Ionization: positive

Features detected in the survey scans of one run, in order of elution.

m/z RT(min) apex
328.149 1.80 2.0e4
231.907 1.80 4.8e3
279.092 1.81 6.5e3
294.546 1.81 5.0e3
294.046 1.82 2.9e4
112.050 1.82 2.7e4
549.133 1.82 1.8e4
438.089 1.82 7.6e3
136.074 1.83 7.9e3
174.054 1.83 6.9e3
330.506 1.83 6.7e3
192.066 1.83 2.9e4
246.206 1.83 2.4e4
146.060 1.83 1.6e4
209.092 1.83 1.5e4
432.209 1.84 1.9e4
450.734 1.84 5.6e3
272.933 1.84 4.8e3
321.109 1.85 7.7e3
139.018 1.85 7.5e3
154.990 1.85 6.1e3
70.013 1.85 4.7e3
202.013 1.85 4.5e3
97.990 1.85 3.5e4
235.580 1.85 4.9e3
351.164 1.86 1.2e4
167.013 1.86 9.5e3
290.171 1.86 9.1e3
381.186 1.86 7.9e3
318.165 1.86 6.0e3
320.657 1.87 2.3e4
478.105 1.87 1.3e4
427.593 1.87 7.5e3
258.531 1.87 7.4e3
446.566 1.87 6.9e3
339.629 1.87 5.3e3
574.129 1.88 1.2e4
306.541 1.88 8.4e3
153.041 1.88 3.5e4
307.064 1.88 1.6e4
284.161 1.88 8.6e3
263.068 1.89 1.3e4
302.003 1.90 1.3e4
188.068 1.90 1.3e4
333.991 1.90 1.2e4
528.239 1.90 4.8e3
572.138 1.90 3.4e4
119.073 1.90 3.3e4
120.879 1.90 2.5e4
93.070 1.90 2.5e4
77.038 1.90 2.3e4
131.049 1.90 2.1e4
267.029 1.90 1.8e4
204.034 1.90 1.8e4
534.190 1.90 1.7e4
234.062 1.90 1.3e4
117.056 1.90 1.1e4
391.093 1.90 1.1e4
453.062 1.90 9.7e3
388.086 1.90 9.0e3
556.169 1.90 5.9e3
564.150 1.90 5.9e3
518.210 1.90 5.3e3
470.622 1.90 5.1e3
107.049 1.90 4.7e3
592.117 1.91 1.0e4
245.061 1.91 6.9e3
210.051 1.91 5.4e3
105.067 1.91 5.0e3
466.570 1.91 1.6e4
246.206 1.91 1.4e4
234.059 1.91 1.3e4
308.142 1.91 9.4e3
615.272 1.91 9.1e3
327.114 1.91 5.4e3
247.128 1.91 5.0e3
387.160 1.91 4.8e3
458.572 1.92 3.0e4
294.537 1.92 2.5e4
447.595 1.92 2.5e4
588.067 1.92 1.3e4
279.096 1.92 1.2e4
266.073 1.92 1.2e4
281.113 1.92 1.1e4
580.605 1.92 8.4e3
318.700 1.92 6.3e3
310.175 1.92 6.1e3
878.179 1.92 5.4e3
781.072 1.92 4.6e3
611.097 1.92 1.4e4
855.155 1.92 8.9e3
244.091 1.92 8.6e3
431.259 1.92 6.7e3
407.571 1.92 5.8e3
599.579 1.92 5.8e3
627.083 1.92 5.8e3
388.590 1.92 5.6e3
314.047 1.93 2.8e4
476.039 1.93 2.5e4
447.057 1.93 2.2e4
